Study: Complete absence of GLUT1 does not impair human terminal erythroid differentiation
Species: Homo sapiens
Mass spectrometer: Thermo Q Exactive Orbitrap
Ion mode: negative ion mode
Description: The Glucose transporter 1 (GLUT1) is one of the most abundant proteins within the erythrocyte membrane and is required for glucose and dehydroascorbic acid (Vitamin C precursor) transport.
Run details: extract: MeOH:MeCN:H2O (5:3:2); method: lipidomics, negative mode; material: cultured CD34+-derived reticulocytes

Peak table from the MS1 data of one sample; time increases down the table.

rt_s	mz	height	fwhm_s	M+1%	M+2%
13	611.145	1.5e7	5	-	-
13	305.069	8.0e6	3	-	-
13	426.022	2.8e6	3	-	-
14	306.077	2.2e7	4	11	-
14	179.055	2.0e7	4	-	-
14	195.050	8.7e6	4	-	-
14	328.059	6.7e6	4	11	-
14	346.056	3.5e6	4	-	-
14	135.029	1.9e6	4	-	-
14	128.034	1.9e6	4	-	-
14	655.109	1.4e6	5	-	-
14	146.045	1.3e6	4	-	-
14	272.089	1.0e6	6	-	-
14	149.044	8.2e5	5	-	-
14	259.022	5.5e5	8	-	-
14	448.004	3.2e5	9	-	-
15	292.846	4.6e6	4	-	-
15	316.890	3.4e6	4	-	-
15	232.889	2.1e6	4	-	-
15	234.886	1.9e6	4	-	-
15	217.036	8.8e5	4	-	-
15	308.801	5.0e5	4	-	-
15	187.097	2.5e5	7	-	-
15	131.034	2.5e5	7	-	-
16	181.071	2.0e7	5	7	-
16	338.937	4.5e6	5	-	-
16	314.893	3.3e6	4	-	-
16	256.934	3.2e6	5	-	-
16	340.934	2.9e6	5	-	-
16	198.975	2.7e6	6	-	-
16	354.911	2.0e6	5	-	-
16	258.913	2.0e6	7	-	-
16	258.931	2.0e6	5	-	-
16	420.941	1.9e6	5	-	-
16	436.914	1.6e6	5	-	-
16	356.908	1.5e6	5	-	-
16	518.918	1.5e6	5	-	-
16	330.867	1.3e6	4	-	-
16	422.938	1.3e6	4	-	-
16	502.944	1.3e6	5	-	-
